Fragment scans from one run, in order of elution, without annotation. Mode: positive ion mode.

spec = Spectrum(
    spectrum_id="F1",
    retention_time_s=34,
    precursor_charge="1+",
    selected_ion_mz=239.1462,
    msms=[(81.0706, 4), (89.0599, 100), (90.9768, 9), (95.0857, 4), (105.0338, 30), (105.0699, 4), (133.0861, 48), (163.0755, 32), (177.1135, 4), (195.1214, 4), (215.9385, 6)]
)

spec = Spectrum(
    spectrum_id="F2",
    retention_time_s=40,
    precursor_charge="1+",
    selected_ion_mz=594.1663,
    msms=[(89.0599, 10), (133.0861, 4), (148.0041, 8), (185.0421, 12), (203.0529, 20), (252.0513, 100), (270.0489, 15), (365.1059, 99), (432.1036, 4)]
)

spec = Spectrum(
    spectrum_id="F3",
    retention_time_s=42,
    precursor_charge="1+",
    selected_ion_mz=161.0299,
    msms=[(84.9597, 4), (98.9598, 4), (101.9500, 5), (103.0242, 16), (121.0348, 5), (128.9508, 9), (129.0206, 10), (131.0191, 5), (133.0347, 100), (146.9614, 5), (151.0455, 25), (161.0297, 82)]
)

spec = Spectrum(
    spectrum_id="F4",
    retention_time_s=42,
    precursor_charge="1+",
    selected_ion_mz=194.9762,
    msms=[(84.9599, 4), (89.0599, 18), (109.9589, 100), (131.0017, 11), (133.0861, 5), (149.0123, 28), (150.9904, 8), (153.9486, 29), (163.0181, 5), (166.9851, 24), (167.0227, 6), (171.9593, 20), (177.0072, 13), (181.0287, 3)]
)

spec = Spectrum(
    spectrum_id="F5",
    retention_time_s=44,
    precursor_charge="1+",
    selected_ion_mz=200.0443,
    msms=[(76.9282, 5), (84.9598, 64), (85.0287, 6), (85.9632, 7), (88.9685, 6), (90.9477, 14), (102.9705, 12), (113.9639, 80), (125.9865, 7), (128.9509, 100), (131.9744, 29), (143.9973, 16), (144.9996, 7), (146.9617, 50), (155.9371, 17), (158.9728, 5), (158.9964, 7), (170.9967, 6), (176.9114, 15), (176.9824, 13), (177.0066, 5), (189.0075, 5)]
)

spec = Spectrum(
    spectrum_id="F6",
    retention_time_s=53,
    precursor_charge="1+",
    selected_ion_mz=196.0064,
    msms=[(80.9453, 14), (89.9402, 7), (90.9478, 14), (105.9349, 49), (107.9504, 10), (116.9663, 25), (118.9430, 8), (123.9456, 36), (125.9613, 10), (130.9821, 28), (131.9529, 10), (135.9455, 7), (144.9611, 8), (144.9976, 63), (149.9612, 63), (154.9821, 16), (159.9849, 8), (163.9404, 35), (167.9716, 23), (172.9524, 7), (172.9925, 100), (181.9507, 18)]
)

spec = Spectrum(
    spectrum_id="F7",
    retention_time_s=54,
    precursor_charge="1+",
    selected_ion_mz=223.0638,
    msms=[(89.0601, 4), (104.9234, 3), (105.0702, 3), (108.1362, 3), (120.0528, 4), (121.0288, 5), (121.1015, 4), (135.0810, 4), (139.0393, 7), (149.0236, 100), (149.9391, 3), (161.0959, 3), (174.9548, 6), (177.0551, 29), (179.1263, 6), (183.9127, 12), (192.9641, 46), (201.9239, 7), (204.9647, 13), (205.1583, 4), (208.9597, 20), (223.0634, 34)]
)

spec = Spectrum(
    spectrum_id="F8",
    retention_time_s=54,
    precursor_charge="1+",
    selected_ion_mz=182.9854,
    msms=[(90.9479, 7), (95.0857, 4), (105.0337, 10), (113.9639, 100), (131.9744, 35), (141.9588, 26), (159.9694, 25), (160.0137, 6)]
)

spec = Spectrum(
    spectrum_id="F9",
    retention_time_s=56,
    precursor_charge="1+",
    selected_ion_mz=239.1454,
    msms=[(89.0600, 100), (105.0336, 30), (133.0861, 57), (156.8316, 5), (163.0760, 41), (203.1060, 6)]
)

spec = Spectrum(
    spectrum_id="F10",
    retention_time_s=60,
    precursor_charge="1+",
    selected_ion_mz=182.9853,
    msms=[(90.9478, 6), (95.0857, 4), (105.0336, 11), (113.9639, 100), (131.9744, 36), (141.9588, 25), (159.9692, 23), (165.0910, 3)]
)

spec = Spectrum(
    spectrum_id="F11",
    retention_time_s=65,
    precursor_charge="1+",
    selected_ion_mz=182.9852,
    msms=[(90.9478, 6), (95.0857, 3), (105.0337, 12), (113.9639, 100), (131.9744, 32), (141.9589, 24), (159.9694, 26)]
)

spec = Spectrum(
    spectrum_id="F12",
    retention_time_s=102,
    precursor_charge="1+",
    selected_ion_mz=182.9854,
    msms=[(90.9478, 6), (95.0859, 4), (97.9687, 3), (105.0336, 14), (113.9639, 100), (131.9744, 34), (141.9589, 25), (141.9781, 4), (159.9694, 26)]
)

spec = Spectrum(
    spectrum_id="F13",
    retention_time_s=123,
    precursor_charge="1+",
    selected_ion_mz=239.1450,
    msms=[(89.0599, 100), (91.0249, 5), (105.0336, 36), (133.0863, 49), (163.0758, 49), (177.1113, 6), (215.9891, 5), (239.1461, 8)]
)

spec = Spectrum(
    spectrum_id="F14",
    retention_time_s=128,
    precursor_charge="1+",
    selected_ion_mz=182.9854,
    msms=[(81.0701, 4), (90.9478, 7), (95.0490, 3), (95.0858, 5), (105.0336, 17), (109.1011, 4), (113.9639, 100), (123.0805, 4), (131.9744, 38), (137.0961, 4), (141.9588, 25), (159.9694, 28), (165.0912, 4)]
)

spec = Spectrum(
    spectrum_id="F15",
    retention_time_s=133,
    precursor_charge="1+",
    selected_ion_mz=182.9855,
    msms=[(90.9479, 4), (95.0857, 6), (105.0338, 16), (109.1012, 4), (113.9639, 100), (123.0809, 4), (131.9744, 36), (137.0965, 3), (141.9590, 23), (141.9776, 3), (159.9695, 26)]
)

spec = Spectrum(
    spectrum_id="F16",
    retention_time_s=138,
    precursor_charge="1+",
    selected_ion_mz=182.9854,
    msms=[(81.0702, 4), (90.9479, 6), (95.0854, 4), (105.0336, 20), (113.9639, 100), (123.0441, 4), (123.0804, 4), (131.9743, 39), (141.9591, 25), (159.9694, 28), (165.0907, 5)]
)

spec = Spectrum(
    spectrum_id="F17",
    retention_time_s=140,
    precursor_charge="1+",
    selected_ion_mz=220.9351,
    msms=[(90.9768, 100), (92.8948, 3), (109.1012, 5), (111.0807, 4), (153.0910, 4), (161.0966, 14), (165.0905, 6), (174.9850, 29), (175.1485, 4), (179.9911, 3), (193.1582, 5), (198.0011, 17)]
)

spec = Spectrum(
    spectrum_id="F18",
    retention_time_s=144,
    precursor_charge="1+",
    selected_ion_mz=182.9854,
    msms=[(90.9477, 5), (95.0857, 6), (97.9690, 6), (105.0335, 17), (109.1014, 4), (113.9638, 100), (123.0805, 5), (131.9743, 35), (141.9589, 22), (159.9694, 28)]
)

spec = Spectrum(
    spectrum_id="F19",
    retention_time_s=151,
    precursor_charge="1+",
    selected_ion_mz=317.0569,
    msms=[(83.9913, 3), (287.0089, 28), (302.0332, 100), (317.0571, 93)]
)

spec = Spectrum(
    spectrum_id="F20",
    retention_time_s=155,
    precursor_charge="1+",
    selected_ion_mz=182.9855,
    msms=[(90.9479, 5), (95.0494, 5), (95.0857, 5), (105.0337, 20), (109.1015, 4), (113.9639, 100), (131.9745, 30), (141.9590, 24), (159.9694, 23), (165.0913, 4)]
)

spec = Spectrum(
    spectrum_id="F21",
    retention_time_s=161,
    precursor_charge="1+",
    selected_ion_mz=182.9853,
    msms=[(90.9479, 8), (95.0857, 7), (105.0336, 18), (113.9638, 100), (131.9744, 35), (137.0963, 6), (141.9590, 23), (159.9696, 22), (165.0911, 5)]
)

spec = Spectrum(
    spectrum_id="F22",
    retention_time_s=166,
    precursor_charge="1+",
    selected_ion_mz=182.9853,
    msms=[(81.0700, 4), (90.9479, 5), (95.0856, 6), (105.0336, 25), (113.9639, 100), (119.0857, 5), (123.0806, 5), (123.1169, 5), (125.0597, 5), (131.9743, 28), (141.9588, 24), (159.9693, 19), (165.0912, 6)]
)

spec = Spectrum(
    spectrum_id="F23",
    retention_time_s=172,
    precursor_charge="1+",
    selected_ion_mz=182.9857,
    msms=[(90.9479, 7), (95.0492, 6), (95.0856, 3), (98.9844, 5), (105.0337, 25), (113.9639, 100), (123.0807, 8), (131.9745, 36), (137.0962, 7), (141.9587, 23), (159.9693, 25)]
)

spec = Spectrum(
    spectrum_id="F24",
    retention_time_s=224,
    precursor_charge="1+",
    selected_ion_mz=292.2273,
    msms=[(178.1593, 12), (251.0470, 17), (258.8022, 1), (292.2268, 100)]
)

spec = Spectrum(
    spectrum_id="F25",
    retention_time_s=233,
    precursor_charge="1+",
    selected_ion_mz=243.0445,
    msms=[(179.0013, 21), (197.0123, 100), (215.0231, 27), (220.0281, 5)]
)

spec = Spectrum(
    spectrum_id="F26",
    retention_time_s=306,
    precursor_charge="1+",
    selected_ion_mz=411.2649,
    msms=[(119.8987, 3), (132.0812, 14), (234.1859, 38), (246.1855, 100), (411.2633, 62)]
)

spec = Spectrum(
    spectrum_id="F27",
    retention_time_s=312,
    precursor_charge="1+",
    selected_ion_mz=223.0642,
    msms=[(149.0236, 100), (176.9810, 4), (177.0551, 23), (179.1257, 3), (223.0641, 19)]
)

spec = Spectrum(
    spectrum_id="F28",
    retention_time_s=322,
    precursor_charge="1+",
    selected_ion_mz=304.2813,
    msms=[(91.0544, 79), (113.0601, 100), (122.0813, 81), (212.2372, 36)]
)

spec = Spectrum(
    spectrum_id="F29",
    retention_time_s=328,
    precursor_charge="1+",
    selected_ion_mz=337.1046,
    msms=[(155.8899, 3), (238.1848, 3), (337.1041, 100)]
)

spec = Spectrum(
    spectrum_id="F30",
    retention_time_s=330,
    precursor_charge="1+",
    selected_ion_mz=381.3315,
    msms=[(119.0061, 2), (129.0482, 14), (145.0434, 15), (363.3200, 4), (381.3306, 100)]
)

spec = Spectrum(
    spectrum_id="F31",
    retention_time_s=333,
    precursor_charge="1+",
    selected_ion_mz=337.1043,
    msms=[(101.9430, 1), (137.9552, 1), (190.0098, 1), (305.0008, 1), (337.1040, 100)]
)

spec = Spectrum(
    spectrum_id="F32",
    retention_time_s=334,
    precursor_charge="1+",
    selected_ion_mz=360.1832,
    msms=[(132.0447, 84), (135.0916, 3), (150.0549, 4), (163.0765, 12), (178.0869, 14), (212.9026, 3), (249.0316, 4), (251.0820, 5), (297.1239, 53), (310.9926, 4), (316.8123, 3), (343.0733, 100)]
)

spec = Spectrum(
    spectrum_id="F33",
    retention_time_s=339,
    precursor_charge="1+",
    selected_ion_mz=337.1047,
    msms=[(83.0159, 1), (121.0656, 1), (298.7700, 1), (337.1048, 100)]
)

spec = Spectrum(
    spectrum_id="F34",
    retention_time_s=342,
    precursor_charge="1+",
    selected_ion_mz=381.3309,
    msms=[(94.9253, 1), (113.0172, 1), (129.0481, 13), (131.0272, 1), (145.0429, 16), (147.0228, 1), (165.8409, 1), (177.9934, 1), (345.2724, 1), (347.2880, 3), (363.3199, 5), (365.2974, 4), (381.3304, 100)]
)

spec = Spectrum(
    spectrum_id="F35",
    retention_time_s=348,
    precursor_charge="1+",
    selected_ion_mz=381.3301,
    msms=[(129.0481, 12), (131.0272, 2), (145.0430, 15), (147.0229, 1), (347.2872, 2), (363.3195, 6), (365.2989, 3), (381.3303, 100)]
)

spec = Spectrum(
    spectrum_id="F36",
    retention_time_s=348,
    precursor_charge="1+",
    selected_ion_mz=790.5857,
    msms=[(86.0966, 7), (99.0807, 4), (101.0963, 6), (115.0755, 14), (117.0912, 100), (175.1332, 39), (184.0736, 58), (185.0769, 14), (186.0778, 10), (233.1748, 15), (447.3471, 5)]
)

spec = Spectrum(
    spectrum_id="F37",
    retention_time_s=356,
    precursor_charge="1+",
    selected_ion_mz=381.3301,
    msms=[(113.0170, 1), (129.0480, 11), (131.0272, 2), (145.0430, 15), (147.0223, 1), (347.2896, 2), (363.3199, 7), (365.3000, 4), (381.3302, 100)]
)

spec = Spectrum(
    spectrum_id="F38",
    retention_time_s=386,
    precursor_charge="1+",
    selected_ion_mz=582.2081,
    msms=[(281.2951, 35), (282.2790, 100), (299.3055, 29), (402.9622, 4), (537.5368, 34)]
)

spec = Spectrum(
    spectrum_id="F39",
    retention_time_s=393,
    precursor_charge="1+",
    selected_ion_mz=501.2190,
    msms=[(111.1171, 21), (268.9489, 3), (268.9782, 100), (270.9941, 14), (286.9891, 5), (289.0038, 11)]
)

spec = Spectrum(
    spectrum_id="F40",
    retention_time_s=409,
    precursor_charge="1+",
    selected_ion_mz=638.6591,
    msms=[(309.3263, 33), (310.3102, 100), (327.3377, 25), (593.5995, 25)]
)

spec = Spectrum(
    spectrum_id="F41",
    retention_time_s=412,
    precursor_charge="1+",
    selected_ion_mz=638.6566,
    msms=[(309.3261, 31), (310.3100, 100), (327.3383, 19), (593.5983, 32)]
)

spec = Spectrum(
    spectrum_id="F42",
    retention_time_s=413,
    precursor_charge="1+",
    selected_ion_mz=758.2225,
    msms=[(91.0575, 29), (149.0451, 15), (167.0557, 31), (221.0848, 8), (225.0433, 17), (239.0952, 25), (281.0508, 11), (283.0301, 5), (285.0094, 10), (299.0614, 100), (341.0175, 4), (342.9975, 4), (344.9770, 15), (355.0704, 16), (359.0291, 37), (415.0373, 14), (429.0890, 13), (447.3478, 3), (503.1083, 7)]
)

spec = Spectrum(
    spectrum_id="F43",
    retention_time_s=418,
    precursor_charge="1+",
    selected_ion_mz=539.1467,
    msms=[(91.0577, 4), (149.0448, 4), (167.0561, 14), (168.0562, 4), (223.0642, 76), (224.0646, 58), (225.0433, 44), (226.0443, 34), (281.2948, 21), (282.0515, 10), (282.2744, 46), (282.3029, 14), (283.2819, 95), (284.2861, 15), (299.0614, 100), (299.3058, 15), (300.0618, 99), (300.3087, 19), (301.3118, 4), (302.0621, 4), (419.9951, 5), (504.1081, 5)]
)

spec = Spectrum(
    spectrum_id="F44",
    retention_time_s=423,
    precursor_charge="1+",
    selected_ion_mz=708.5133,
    msms=[(82.8884, 5), (114.0697, 5), (269.2425, 6), (383.1392, 24), (439.2037, 42), (495.2661, 100), (551.3274, 50), (607.3882, 48), (663.4547, 47), (673.2964, 7)]
)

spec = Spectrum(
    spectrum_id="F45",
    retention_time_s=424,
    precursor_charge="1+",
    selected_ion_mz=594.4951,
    msms=[(87.0437, 3), (145.1226, 52), (218.7650, 3), (309.3262, 33), (310.3058, 70), (311.3135, 100), (325.8470, 4), (327.3372, 26), (328.3390, 19), (346.9753, 7), (418.9883, 4), (576.5944, 5)]
)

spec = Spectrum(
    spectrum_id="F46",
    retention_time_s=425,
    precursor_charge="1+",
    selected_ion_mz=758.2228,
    msms=[(91.0575, 33), (149.0451, 16), (167.0557, 33), (221.0847, 7), (225.0434, 20), (227.0227, 3), (239.0952, 28), (281.0507, 11), (283.0306, 5), (285.0098, 9), (299.0615, 100), (341.0166, 3), (342.9983, 5), (344.9771, 17), (355.0706, 14), (359.0291, 41), (415.0370, 14), (429.0893, 13), (503.1074, 9)]
)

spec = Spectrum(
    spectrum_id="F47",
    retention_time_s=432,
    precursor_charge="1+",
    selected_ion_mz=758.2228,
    msms=[(91.0576, 34), (149.0450, 17), (167.0554, 32), (221.0858, 3), (225.0432, 17), (239.0952, 26), (281.0514, 12), (285.0093, 10), (299.0615, 100), (344.9769, 16), (355.0697, 15), (359.0296, 30), (415.0364, 12), (429.0900, 14), (503.1077, 7)]
)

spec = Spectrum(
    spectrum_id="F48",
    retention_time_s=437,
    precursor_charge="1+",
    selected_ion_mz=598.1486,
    msms=[(91.0575, 48), (149.0453, 12), (167.0557, 22), (223.0640, 41), (225.0434, 36), (227.0226, 6), (239.0949, 6), (281.0505, 11), (283.0309, 11), (285.0104, 26), (297.0824, 9), (299.0615, 100), (341.0551, 10), (355.0706, 38), (359.0294, 28), (418.9933, 10), (475.0033, 8)]
)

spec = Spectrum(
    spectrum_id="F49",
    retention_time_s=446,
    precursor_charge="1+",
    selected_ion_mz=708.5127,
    msms=[(327.0770, 8), (383.1416, 27), (439.2042, 48), (495.2664, 100), (551.3288, 49), (607.3917, 63), (663.4549, 60)]
)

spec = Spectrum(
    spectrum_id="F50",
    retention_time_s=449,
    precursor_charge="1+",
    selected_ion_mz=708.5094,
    msms=[(84.8904, 4), (91.9294, 6), (153.0672, 4), (281.0070, 4), (327.0774, 6), (383.1400, 24), (397.7397, 4), (439.2033, 52), (495.2654, 100), (500.9341, 5), (551.3265, 46), (607.3916, 61), (650.9131, 6), (663.4532, 40)]
)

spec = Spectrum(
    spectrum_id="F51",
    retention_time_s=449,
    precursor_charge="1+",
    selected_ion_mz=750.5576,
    msms=[(82.0437, 5), (327.0786, 54), (393.3737, 6), (425.0598, 8), (453.2179, 30), (462.2173, 7), (579.3635, 45), (672.4877, 7), (705.5024, 100)]
)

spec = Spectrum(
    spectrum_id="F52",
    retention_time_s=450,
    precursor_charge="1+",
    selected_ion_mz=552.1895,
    msms=[(91.0575, 15), (223.0635, 12), (225.0435, 6), (239.0948, 4), (285.0091, 12), (299.0618, 20), (316.9464, 4), (330.9610, 10), (344.9753, 5), (355.0713, 30), (359.0271, 10), (365.9849, 3), (371.1034, 6), (372.9909, 16), (386.9695, 15), (388.9456, 6), (391.0005, 4), (402.9651, 39), (404.9327, 4), (404.9810, 100), (511.0457, 3)]
)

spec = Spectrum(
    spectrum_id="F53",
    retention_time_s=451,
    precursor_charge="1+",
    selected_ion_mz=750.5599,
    msms=[(85.0680, 5), (173.1629, 5), (225.9337, 5), (275.7812, 5), (281.1544, 5), (296.8851, 5), (327.0783, 39), (453.2194, 8), (579.3599, 34), (662.9163, 6), (705.5000, 100)]
)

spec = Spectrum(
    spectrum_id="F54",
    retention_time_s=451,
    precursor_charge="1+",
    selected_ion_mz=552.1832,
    msms=[(82.9234, 3), (93.1035, 3), (330.9613, 6), (372.9898, 16), (386.9689, 17), (388.9481, 4), (401.2076, 4), (402.9653, 33), (404.9808, 100), (461.4282, 4)]
)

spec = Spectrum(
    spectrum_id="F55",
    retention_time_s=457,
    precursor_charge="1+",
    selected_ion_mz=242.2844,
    msms=[(100.8642, 3), (104.0176, 3), (242.2845, 100)]
)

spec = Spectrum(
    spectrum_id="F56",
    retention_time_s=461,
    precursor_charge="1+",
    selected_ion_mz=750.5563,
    msms=[(162.1874, 4), (327.0779, 47), (453.2171, 22), (579.3593, 30), (705.5026, 100)]
)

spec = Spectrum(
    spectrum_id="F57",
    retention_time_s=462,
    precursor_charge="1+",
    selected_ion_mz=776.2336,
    msms=[(91.0575, 59), (149.0449, 12), (167.0558, 23), (223.0641, 29), (225.0431, 24), (239.0948, 6), (268.9779, 10), (281.0503, 11), (285.0095, 61), (297.0820, 9), (299.0615, 85), (303.0210, 6), (341.0195, 6), (342.9985, 6), (344.9771, 5), (355.0704, 100), (359.0291, 61), (371.1018, 33), (373.0802, 10), (415.0359, 5), (429.0891, 24), (445.1205, 5)]
)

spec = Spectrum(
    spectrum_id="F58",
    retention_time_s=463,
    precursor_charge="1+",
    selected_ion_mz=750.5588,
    msms=[(86.0744, 4), (91.9238, 6), (277.7455, 5), (301.2561, 6), (327.0779, 59), (453.2200, 28), (579.3620, 36), (602.2733, 5), (705.5013, 100), (740.4246, 5)]
)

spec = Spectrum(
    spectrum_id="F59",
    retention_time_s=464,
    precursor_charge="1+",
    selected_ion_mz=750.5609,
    msms=[(85.1014, 5), (91.9243, 4), (92.9055, 5), (173.1911, 4), (327.0775, 52), (453.2190, 26), (579.3607, 35), (600.7629, 6), (705.5002, 100)]
)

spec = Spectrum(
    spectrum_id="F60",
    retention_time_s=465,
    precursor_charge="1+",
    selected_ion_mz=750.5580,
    msms=[(87.0099, 5), (327.0771, 45), (453.2189, 27), (579.3601, 34), (593.8649, 5), (705.5021, 100), (732.7042, 5), (733.8029, 5)]
)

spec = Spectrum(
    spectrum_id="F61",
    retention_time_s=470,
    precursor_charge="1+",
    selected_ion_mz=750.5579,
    msms=[(88.1200, 4), (268.7389, 6), (327.0791, 47), (446.4661, 6), (453.2214, 35), (579.3585, 31), (705.5024, 100), (709.3791, 28)]
)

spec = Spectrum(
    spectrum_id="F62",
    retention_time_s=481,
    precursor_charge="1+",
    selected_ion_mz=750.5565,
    msms=[(85.1013, 5), (327.0777, 38), (453.2196, 25), (579.3613, 36), (705.5015, 100), (709.3856, 34), (716.5680, 4)]
)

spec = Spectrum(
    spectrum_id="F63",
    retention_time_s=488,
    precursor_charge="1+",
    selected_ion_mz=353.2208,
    msms=[(124.0871, 13), (148.0870, 15), (230.1403, 100)]
)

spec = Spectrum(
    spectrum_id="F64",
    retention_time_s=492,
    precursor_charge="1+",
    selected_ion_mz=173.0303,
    msms=[(99.0034, 8), (122.0194, 52), (132.0038, 25), (148.9770, 3), (149.9799, 5), (150.0144, 100), (173.0303, 3)]
)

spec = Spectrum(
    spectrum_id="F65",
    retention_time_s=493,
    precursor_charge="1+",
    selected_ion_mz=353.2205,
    msms=[(124.0871, 13), (148.0869, 17), (230.1403, 100), (288.9278, 4)]
)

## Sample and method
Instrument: Q-Exactive
This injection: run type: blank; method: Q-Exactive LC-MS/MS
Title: DOM Scripps Pier - 02162016
